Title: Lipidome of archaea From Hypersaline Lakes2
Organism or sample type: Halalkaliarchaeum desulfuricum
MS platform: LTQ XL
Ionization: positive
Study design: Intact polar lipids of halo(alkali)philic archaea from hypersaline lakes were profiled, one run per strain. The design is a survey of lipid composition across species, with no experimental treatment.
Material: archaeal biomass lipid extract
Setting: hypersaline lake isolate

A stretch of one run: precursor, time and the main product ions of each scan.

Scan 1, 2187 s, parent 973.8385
231.0283 3.5
249.1098 20.8
803.7499 2.5
804.7747 1.5
939.7741 42.8
940.8328 24.4
941.7722 7.6
953.7485 100.0
954.7454 54.2
955.7618 17.1

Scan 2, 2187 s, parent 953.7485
231.1082 14.8
249.1603 100.0
407.4562 24.0
529.4079 38.4
530.4127 9.2
585.3599 26.3
599.4539 41.2
655.4868 43.5
656.6135 9.6
673.4995 16.4

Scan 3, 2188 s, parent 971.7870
231.1839 2.9
249.0922 17.0
803.6848 2.9
859.8041 1.0
937.8259 1.6
939.7252 42.2
940.8438 7.8
951.8184 4.0
953.6662 100.0
954.7153 17.4

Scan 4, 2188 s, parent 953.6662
231.1085 22.3
249.0438 100.0
529.3643 41.6
585.4169 33.4
586.4627 5.9
599.3263 30.2
603.6314 16.8
655.0463 9.5
655.6611 29.5
673.5971 26.5

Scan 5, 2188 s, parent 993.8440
271.0266 83.6
745.8409 57.0
825.7809 84.7
826.8578 48.5
881.8831 47.8
961.8721 100.0
962.8494 47.1
975.8738 52.6
976.9157 32.8
991.7315 45.6

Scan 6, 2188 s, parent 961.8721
257.1275 70.3
457.4865 35.8
527.6462 24.1
593.6324 15.5
663.5060 12.7
746.0743 49.1
747.0103 14.5
807.6461 10.5
808.9029 19.3
960.0005 100.0

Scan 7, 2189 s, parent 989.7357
271.0911 59.7
741.8400 39.7
821.8630 57.5
823.8821 53.3
957.8084 70.7
958.8553 36.3
959.8403 45.5
971.7961 56.6
973.8704 38.7
987.7917 100.0

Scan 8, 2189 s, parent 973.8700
231.1274 3.3
249.1063 23.1
803.7634 2.4
804.8953 1.7
939.8138 43.0
940.7822 25.4
941.8381 7.4
953.7280 100.0
954.7105 54.5
955.7246 16.0

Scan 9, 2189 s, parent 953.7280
216.9814 10.8
231.0046 18.9
249.0174 100.0
529.3700 48.6
585.4907 24.1
599.3774 38.0
600.4356 7.7
655.5923 40.3
656.6382 16.5
673.5699 15.8

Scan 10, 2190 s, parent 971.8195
231.1490 2.5
249.1047 16.1
803.6738 2.9
804.7282 1.1
937.7405 1.2
939.7141 45.1
940.7698 11.2
951.6780 4.4
953.7282 100.0
954.7981 24.8

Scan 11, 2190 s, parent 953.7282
231.0693 20.4
249.1160 100.0
449.5300 8.7
529.4384 36.4
585.4771 33.1
599.3956 31.8
603.4135 17.8
655.5416 35.1
673.4443 16.1
723.6667 9.7

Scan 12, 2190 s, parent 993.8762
271.0897 26.0
745.9177 19.3
825.8317 30.5
826.9933 14.1
881.8467 14.1
961.8549 35.2
962.8613 14.4
975.7956 19.3
991.8743 18.1
993.8712 100.0

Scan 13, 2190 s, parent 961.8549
257.0631 66.4
457.5208 9.7
458.4766 9.3
527.4680 51.8
663.6566 26.2
743.6436 10.7
745.8663 57.7
747.0298 100.0
881.8907 12.7
959.9196 71.5

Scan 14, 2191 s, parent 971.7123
231.1345 2.6
249.0931 15.4
723.6785 2.2
803.6710 3.5
938.0115 3.1
939.7929 47.1
951.8277 5.1
953.7573 100.0
954.8218 4.5

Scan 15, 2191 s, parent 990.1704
271.1419 100.0
741.8953 47.4
743.9600 34.2
821.8082 49.4
823.8585 69.2
957.6862 62.2
959.9044 71.6
971.7720 38.8
973.9739 46.8
987.9209 89.4

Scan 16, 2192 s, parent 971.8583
230.9982 2.6
249.0951 17.1
803.7361 3.4
937.8118 1.7
939.6818 43.2
940.7972 10.3
951.7335 4.0
953.6904 100.0
954.7798 26.1

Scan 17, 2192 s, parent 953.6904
231.0789 16.5
249.0471 100.0
337.4174 15.1
407.4717 22.8
529.4068 41.2
585.4291 33.0
599.3550 39.3
603.4293 15.3
655.4973 40.8
673.4789 16.3

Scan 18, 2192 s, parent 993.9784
271.0991 82.5
745.9599 51.3
825.8620 84.3
826.7722 42.6
881.8598 43.0
961.8723 100.0
962.8721 55.4
975.9261 53.0
976.9510 25.0
991.8223 46.2

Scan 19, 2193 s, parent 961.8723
238.7374 7.0
257.0604 85.1
457.5505 43.6
458.4103 10.4
527.5985 39.6
745.8442 82.0
746.9136 42.4
809.2922 7.6
942.6509 15.8
959.8020 100.0

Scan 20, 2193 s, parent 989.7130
271.0750 72.9
741.8795 50.4
821.8500 72.9
823.8480 43.6
877.9066 36.7
957.8365 74.9
959.9266 40.3
971.8311 58.3
974.0154 29.5
987.8159 100.0

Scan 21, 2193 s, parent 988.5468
271.1082 92.2
643.4916 25.9
741.9171 67.3
821.7693 100.0
877.9803 35.5
957.8185 92.1
968.6861 25.2
969.8091 36.4
971.9509 80.1
985.9349 34.2

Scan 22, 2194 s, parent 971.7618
231.1418 3.2
249.1257 16.6
803.7126 2.8
937.7698 1.7
939.8107 45.6
940.8401 6.7
951.7767 4.3
953.7249 100.0
954.7561 13.4

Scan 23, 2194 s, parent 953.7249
217.0475 7.6
231.1567 20.5
249.1273 100.0
529.4276 47.5
585.4498 26.6
586.4205 6.5
599.4840 39.0
603.4134 14.9
655.4456 40.3
673.5576 14.4

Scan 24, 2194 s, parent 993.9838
271.0644 83.5
745.9266 64.4
825.8209 84.1
826.8062 51.2
881.9896 40.8
882.8408 30.8
961.8348 100.0
962.9387 57.6
975.9415 51.7
991.7587 52.9

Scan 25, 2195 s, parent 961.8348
257.0695 100.0
457.4539 39.4
527.4618 13.5
727.6559 11.1
743.8809 15.7
745.9256 71.1
746.9603 58.8
809.5474 14.2
881.8735 15.7
959.9196 93.1

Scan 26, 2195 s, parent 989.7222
271.0392 65.0
457.5616 30.3
741.7419 59.3
821.8339 56.6
823.8880 29.7
877.8572 34.7
957.8145 60.5
959.9255 35.7
971.8419 52.1
987.8320 100.0

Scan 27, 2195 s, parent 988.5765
271.0244 74.1
457.4410 29.7
643.5417 26.7
741.8411 82.2
821.7552 100.0
877.8026 58.0
957.8204 81.8
969.9004 27.2
970.8276 33.4
971.8958 69.9

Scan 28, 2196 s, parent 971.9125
217.0977 1.0
231.0165 2.5
249.0281 17.9
803.8050 3.1
937.7676 1.5
939.7136 42.7
940.8208 14.0
951.6824 3.5
953.7463 100.0
954.8177 28.7

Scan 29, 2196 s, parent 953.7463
231.1009 18.1
249.0440 100.0
337.4114 18.2
407.5002 18.9
529.3134 45.1
585.4370 25.1
599.4285 31.7
603.4396 12.9
655.5519 42.5
673.6631 15.9

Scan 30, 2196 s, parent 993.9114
271.0396 86.7
745.9188 58.9
747.0401 33.9
825.7827 91.3
826.8374 52.7
881.8550 47.9
961.8109 100.0
962.9697 48.7
975.9020 54.4
991.8152 61.3

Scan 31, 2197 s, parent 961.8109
257.0099 91.9
457.5353 23.9
527.5817 37.4
593.4855 19.1
743.8891 11.4
746.0281 47.1
746.8442 38.5
807.9798 9.1
881.9286 24.9
959.8459 100.0

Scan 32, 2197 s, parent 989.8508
271.1144 75.7
741.7527 42.2
743.9557 37.9
821.8707 52.9
823.8469 53.0
877.8796 33.1
957.7935 52.8
959.8414 46.7
971.8106 46.3
987.8159 100.0

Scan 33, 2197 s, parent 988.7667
271.0623 63.5
643.6268 28.0
741.8759 100.0
821.8605 74.2
822.8491 26.5
877.7869 64.6
957.7989 95.1
958.8672 27.3
969.7705 24.1
971.8870 57.9

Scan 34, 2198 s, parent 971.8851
231.0852 3.0
249.0073 16.5
803.7676 3.3
937.8063 1.8
939.7095 44.3
940.7117 12.6
951.7841 4.3
953.6839 100.0
954.7073 28.4

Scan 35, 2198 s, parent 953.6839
231.0406 23.5
248.9827 100.0
427.4321 8.7
529.3781 38.5
585.4655 20.1
599.4749 36.6
603.5125 14.3
655.5352 58.1
656.6534 8.7
673.5235 16.9

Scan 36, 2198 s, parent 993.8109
271.0189 91.9
745.8826 60.8
825.8748 100.0
826.8914 52.9
881.8911 40.3
961.7732 94.5
962.8243 50.4
975.7859 59.0
976.9111 35.4
991.9472 58.8

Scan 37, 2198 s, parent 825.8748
457.4137 4.4
458.5565 3.2
527.6186 2.4
728.0256 2.7
743.9124 3.2
745.9556 100.0
747.0266 29.4
748.1381 4.0
823.7556 35.4

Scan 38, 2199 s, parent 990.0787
271.1533 80.5
741.9069 43.1
744.0032 35.6
821.7875 51.7
823.8726 54.9
957.8641 44.2
959.9411 46.1
971.8126 35.9
973.9051 33.7
987.8737 100.0

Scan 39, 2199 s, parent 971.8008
231.0950 2.8
249.0771 20.6
803.8708 4.8
939.1030 5.4
939.7329 39.3
940.5571 5.4
951.6455 6.1
952.5866 3.8
953.7226 100.0
954.7336 12.3

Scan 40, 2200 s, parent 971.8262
217.0327 1.2
231.0201 2.8
249.0549 17.2
803.7629 3.0
937.8444 1.9
939.7704 42.0
940.7654 7.9
951.7990 4.0
953.6768 100.0
954.7573 19.9

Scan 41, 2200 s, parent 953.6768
231.1321 17.0
249.0121 100.0
449.4067 11.1
505.4357 6.8
529.2991 46.4
585.4354 23.6
599.4425 36.2
603.4792 15.5
655.5411 35.8
673.4988 11.2

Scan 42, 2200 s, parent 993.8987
271.0315 82.1
745.9455 56.9
746.8315 28.0
825.7665 90.4
826.9034 50.5
881.8381 46.2
961.8517 100.0
962.8538 44.2
975.7950 47.5
991.8696 60.9

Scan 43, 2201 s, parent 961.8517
257.0560 50.1
458.4146 23.8
527.5673 15.8
537.6498 12.4
607.8131 8.7
663.3299 10.6
682.4277 8.1
745.8937 37.4
747.1835 11.4
959.8492 100.0

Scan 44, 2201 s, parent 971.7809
231.1196 3.9
249.1422 21.8
585.6177 1.4
803.8713 2.6
937.7534 6.4
938.7520 4.5
939.7573 41.9
951.7722 18.6
953.7204 100.0
954.7299 5.1

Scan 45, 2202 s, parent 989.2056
271.0634 89.5
457.4986 21.9
741.8498 60.4
821.8016 99.2
822.9129 34.9
877.8376 38.6
878.9431 21.7
957.8159 100.0
958.9192 28.1
971.9038 57.7

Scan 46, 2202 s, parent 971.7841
231.1209 3.2
249.0100 16.3
803.7468 3.3
937.7176 2.7
939.6701 44.8
940.8662 8.8
951.6425 5.3
953.7079 100.0
954.8099 20.8

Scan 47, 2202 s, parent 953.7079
231.0594 19.6
249.0044 100.0
427.5181 7.0
529.3344 55.7
571.5280 8.1
585.5732 32.6
599.4882 41.6
603.4787 20.7
655.5385 55.3
673.5241 14.7

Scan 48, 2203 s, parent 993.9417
271.0596 92.4
745.9174 57.4
746.9330 34.6
825.8698 100.0
826.9071 58.6
881.8435 51.2
961.8742 93.7
962.8677 59.9
975.7726 61.8
991.8881 61.6

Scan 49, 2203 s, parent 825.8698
528.7637 5.6
727.8828 5.7
728.7885 6.2
743.8063 2.4
745.9246 100.0
747.0882 33.5
809.0881 7.4
823.9595 52.2

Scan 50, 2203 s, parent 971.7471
231.0131 1.4
249.0955 15.3
803.8720 2.4
937.9855 1.8
939.6685 43.0
940.7410 4.6
951.7047 7.1
952.6616 6.4
953.7286 100.0
954.7997 5.2

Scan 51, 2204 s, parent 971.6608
231.0643 3.4
249.0173 22.1
803.9213 3.1
859.8651 3.6
937.8299 8.9
939.7539 43.0
951.7053 25.9
952.7556 11.4
953.7993 100.0
954.8745 3.6

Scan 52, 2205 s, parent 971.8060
231.1302 2.3
249.1578 16.0
803.7453 3.1
937.6782 2.9
939.7667 44.7
940.8792 6.8
951.7707 4.8
953.7407 100.0
954.7993 15.4

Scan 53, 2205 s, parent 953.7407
217.0463 6.8
231.0524 18.9
248.9791 100.0
505.4149 8.0
529.3486 46.9
585.5842 34.5
599.4520 44.2
603.4944 16.1
655.5637 50.7
673.5173 12.1

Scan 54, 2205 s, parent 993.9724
271.0480 94.9
745.8347 54.3
825.9235 91.6
826.8235 51.4
881.9390 49.5
961.8459 100.0
962.8066 51.3
975.9204 48.9
976.9429 30.3
991.8293 66.2

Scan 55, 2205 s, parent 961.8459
257.0966 87.9
258.0750 23.0
457.4319 47.9
527.5687 18.8
528.5832 43.8
607.4316 13.3
663.5807 32.8
745.7908 74.1
747.0972 18.4
959.8377 100.0

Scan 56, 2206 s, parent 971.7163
231.0273 1.2
249.1389 18.5
723.9216 1.1
803.8437 2.9
937.6617 3.3
939.7126 40.2
940.7749 4.8
951.7756 7.7
953.6597 100.0
954.6430 6.6

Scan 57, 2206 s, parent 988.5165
271.1790 73.0
457.4756 37.2
739.8414 18.8
741.9091 80.9
821.8379 100.0
877.8972 43.8
955.7984 20.3
957.9118 79.9
969.9125 24.3
971.7917 38.7

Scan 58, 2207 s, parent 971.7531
217.1052 1.1
231.1696 1.9
249.0155 16.7
803.8806 2.1
937.6428 1.7
939.6940 44.6
940.7556 7.9
951.7045 5.6
953.6978 100.0
954.8179 15.2

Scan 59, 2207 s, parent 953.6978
217.0431 6.6
231.0738 17.2
249.0481 100.0
449.3969 5.6
529.3808 35.4
585.5210 31.1
599.5042 24.6
603.4880 20.0
655.5161 53.5
673.3125 9.4

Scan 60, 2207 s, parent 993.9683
271.0807 74.5
745.8939 45.5
746.8317 28.7
825.8914 80.8
826.9169 47.3
881.8074 42.4
961.8358 100.0
962.7963 41.4
975.7529 48.8
991.9337 70.9

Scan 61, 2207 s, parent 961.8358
257.0003 45.1
457.5215 38.0
527.5615 25.8
528.7311 13.0
664.0291 15.1
746.0918 53.5
746.9987 21.4
747.8391 13.1
807.8238 6.5
959.9312 100.0

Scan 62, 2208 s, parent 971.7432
231.1182 4.1
249.0873 23.3
803.8424 3.0
938.9688 7.2
939.7676 41.5
940.8943 2.9
951.6485 15.3
952.9429 14.0
953.7349 100.0
954.8770 6.0

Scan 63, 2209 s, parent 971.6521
249.0161 19.7
603.4947 3.0
803.8160 3.0
937.7158 12.3
939.0979 15.3
939.7537 39.6
951.6497 24.2
952.9348 19.1
953.7980 100.0
954.8759 7.1

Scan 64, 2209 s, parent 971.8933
231.1072 2.6
249.0536 16.0
803.7068 3.1
937.7419 2.5
939.1015 4.3
939.7911 38.8
940.8452 11.2
951.7976 6.0
953.6506 100.0
954.6890 24.6

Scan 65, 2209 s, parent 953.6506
216.9644 6.9
231.1064 16.8
249.0829 100.0
529.4319 41.4
585.4890 25.8
586.4736 6.8
599.4809 35.7
603.5408 17.0
655.5577 45.7
673.4191 16.2

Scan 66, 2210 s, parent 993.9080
270.9934 95.9
745.8078 58.4
746.8621 36.9
825.9144 96.4
826.9101 47.2
881.8839 52.5
961.8454 100.0
962.7675 48.4
975.8770 59.3
991.8923 93.9

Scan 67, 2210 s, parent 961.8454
256.9964 41.7
258.0745 9.4
457.4189 22.7
527.5940 15.9
528.6417 5.5
594.3307 5.3
745.9584 26.6
746.8207 27.0
881.0422 5.4
959.9135 100.0

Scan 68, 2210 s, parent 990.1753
271.0865 66.7
741.7580 36.4
743.8824 36.1
821.8923 38.8
823.9284 45.2
880.0079 33.0
957.8735 58.1
959.8227 45.4
971.8149 28.0
987.8808 100.0

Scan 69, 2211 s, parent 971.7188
231.1263 3.2
249.0943 16.7
803.6700 7.0
937.8619 8.5
939.6793 55.2
940.7031 3.6
951.7086 11.5
953.0810 22.9
953.7017 100.0
954.8101 9.2

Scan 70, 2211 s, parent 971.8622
217.0517 1.3
231.0802 3.0
249.1635 17.4
803.8232 3.0
937.7851 3.0
939.7651 41.9
940.8784 9.0
951.8083 6.1
953.7574 100.0
954.6921 18.3

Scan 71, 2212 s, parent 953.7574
231.0722 17.6
248.9893 100.0
305.0133 9.9
529.3068 36.3
585.4616 28.3
599.4695 27.7
603.4229 23.7
604.3829 5.9
655.5908 42.3
673.6370 9.9

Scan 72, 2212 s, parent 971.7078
231.1997 3.5
249.0719 16.8
803.6989 3.7
937.8759 3.3
939.0828 10.0
939.7852 32.3
940.6702 2.6
951.6859 6.2
953.6184 100.0
954.7007 8.8

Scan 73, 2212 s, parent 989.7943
271.0044 59.5
741.7683 42.9
821.8373 51.1
822.7934 22.2
823.8100 22.9
877.8657 22.4
957.7817 54.0
958.7994 23.2
971.8386 27.3
987.7876 100.0

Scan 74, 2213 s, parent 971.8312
249.1303 30.5
603.5670 4.8
937.7099 17.8
938.7659 8.2
939.7587 38.3
940.7090 4.7
951.6808 41.0
952.8181 29.2
953.7944 100.0
954.7715 14.6

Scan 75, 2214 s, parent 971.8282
231.0342 2.3
249.0852 16.8
803.7214 2.8
937.7051 3.6
939.0768 4.5
939.8370 39.8
940.9438 9.2
951.7396 7.6
953.7161 100.0
954.7341 20.5

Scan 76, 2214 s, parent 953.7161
231.0761 18.9
249.0857 100.0
337.3648 26.5
529.4232 57.3
585.4785 31.9
599.3772 37.1
603.5888 32.6
653.5245 7.7
655.5744 48.3
673.4396 17.7

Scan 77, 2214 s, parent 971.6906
230.8833 3.3
249.1617 18.5
803.7051 6.3
937.8547 3.5
939.6699 45.7
940.8055 3.7
951.8581 17.0
952.9766 13.4
953.6990 100.0
954.7380 8.1

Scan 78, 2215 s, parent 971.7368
231.1104 5.2
249.1425 23.2
937.6738 23.6
938.7530 15.6
939.8032 48.5
940.9141 5.6
951.7920 64.2
952.9605 30.7
953.8063 100.0
954.7438 15.9

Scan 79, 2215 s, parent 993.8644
270.9544 25.1
745.7499 20.3
825.8791 25.8
826.9423 7.7
882.0035 15.3
961.7736 36.3
962.8156 8.3
975.8030 15.3
991.8833 50.8
993.8599 100.0

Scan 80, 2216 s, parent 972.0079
231.0626 2.9
249.0542 22.6
803.7226 3.3
937.8081 5.1
939.7891 54.0
940.8814 13.5
951.8185 9.8
953.1044 17.2
953.7296 100.0
954.7146 37.5

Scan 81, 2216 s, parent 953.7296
231.1262 20.0
249.0827 100.0
337.3793 19.9
407.4727 21.6
529.3718 54.9
585.4722 37.0
599.5333 32.1
603.3109 22.3
655.4883 43.0
673.4987 15.6

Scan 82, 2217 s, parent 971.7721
249.0822 23.3
803.7879 2.9
937.6303 15.3
938.9333 10.5
939.8904 33.5
940.8830 4.2
951.6100 47.6
952.8999 15.6
953.8040 100.0
954.9035 10.0

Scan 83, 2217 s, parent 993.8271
271.0273 26.0
745.9067 23.6
825.8575 34.7
881.7618 22.4
959.9692 9.8
961.1636 9.5
961.8887 28.1
975.9352 17.5
991.9125 100.0
993.8380 96.2

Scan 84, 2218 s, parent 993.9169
271.0793 65.0
745.9017 29.2
825.8968 69.0
826.8057 31.8
881.9263 36.7
961.7462 70.4
962.8391 35.7
975.8547 34.2
976.8984 19.2
991.9203 100.0

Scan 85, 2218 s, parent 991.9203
271.0543 80.5
743.7559 34.9
745.9463 36.2
823.7654 56.4
825.8547 100.0
881.8948 64.7
959.7752 64.4
961.9265 64.9
973.9080 33.6
976.0016 54.7

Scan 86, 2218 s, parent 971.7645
231.1002 2.5
249.0534 16.3
803.8227 2.4
937.7387 5.2
938.9194 3.8
939.8204 43.1
940.7853 6.5
951.7503 11.3
953.6970 100.0
954.8411 12.4

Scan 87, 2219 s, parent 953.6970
231.1213 14.4
249.1478 100.0
337.3851 12.7
407.4800 15.6
529.4448 33.7
585.4637 28.7
599.4636 25.1
603.4271 15.5
655.3586 37.4
673.5507 15.8

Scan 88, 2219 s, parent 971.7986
249.0766 36.6
603.4323 3.0
937.7131 19.4
938.8679 11.5
939.7902 37.0
940.8540 8.4
951.7393 61.1
952.8282 25.6
953.7574 100.0
954.6799 16.2

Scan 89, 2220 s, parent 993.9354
271.1172 29.1
745.9650 18.4
825.7877 28.0
826.8453 11.4
881.9627 14.4
961.8018 28.8
962.9149 15.9
975.9265 16.6
991.7849 48.1
993.9313 100.0

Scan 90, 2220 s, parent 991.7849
270.9709 100.0
743.9235 46.4
745.8243 73.2
823.9078 58.9
825.9717 81.4
879.8128 54.2
959.8329 87.6
961.8535 76.0
973.7068 51.2
975.9163 46.3

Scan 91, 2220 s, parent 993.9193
271.0016 24.0
745.9015 16.5
825.9274 27.7
881.9625 16.1
959.8552 7.9
961.7981 27.7
962.8071 5.8
973.8007 5.5
975.8362 19.5
991.9297 100.0

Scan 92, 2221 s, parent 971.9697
249.0631 21.9
803.7493 3.5
937.7266 6.8
939.2219 11.5
939.8652 41.8
940.8709 13.0
951.7851 15.3
953.0677 20.2
953.7336 100.0
954.7280 36.2

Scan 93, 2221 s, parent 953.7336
231.1193 21.9
249.0246 100.0
389.2026 5.4
529.2704 36.4
530.3884 7.1
585.5290 28.6
599.3649 32.0
603.3787 19.1
655.5042 41.0
673.4175 15.5

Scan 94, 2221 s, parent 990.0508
271.0298 67.7
741.7678 37.0
743.7433 34.4
821.8940 44.5
823.8607 36.8
957.8516 53.3
958.8521 29.8
959.9026 47.9
971.8069 32.8
987.8439 100.0

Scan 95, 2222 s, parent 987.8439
271.0538 97.2
457.4321 56.3
741.7702 100.0
819.8649 96.3
821.1656 70.6
822.0180 69.9
875.9043 54.5
877.9517 85.6
955.7864 87.4
957.8915 78.0

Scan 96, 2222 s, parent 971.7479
249.0927 27.1
803.6922 4.8
937.6191 7.9
938.9660 9.2
939.7510 44.0
940.8352 10.2
951.7192 27.8
952.7719 27.4
953.7915 100.0
954.7034 12.7

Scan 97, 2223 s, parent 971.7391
230.9985 4.5
249.0925 44.3
937.8231 37.5
938.9194 18.6
939.8359 28.7
940.7463 9.3
951.8035 97.0
952.8606 45.0
953.7945 100.0
954.7243 24.4

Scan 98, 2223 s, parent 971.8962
231.0940 2.7
249.0755 17.7
803.7582 2.7
937.7318 7.0
938.9185 4.9
939.7857 38.1
940.8782 9.8
951.7110 14.9
953.6699 100.0
954.7195 25.6

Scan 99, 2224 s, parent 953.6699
231.1323 16.3
249.0500 100.0
449.3983 8.1
529.4202 36.2
585.4493 34.1
599.3937 29.4
603.4559 25.4
604.4478 8.8
655.6071 40.7
673.4987 8.8

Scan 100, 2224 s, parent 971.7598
249.0260 35.3
803.7984 4.8
937.7020 44.7
938.7527 16.3
939.8292 46.1
940.8893 12.6
951.7139 100.0
952.9636 42.6
953.7999 97.9
954.7924 18.6
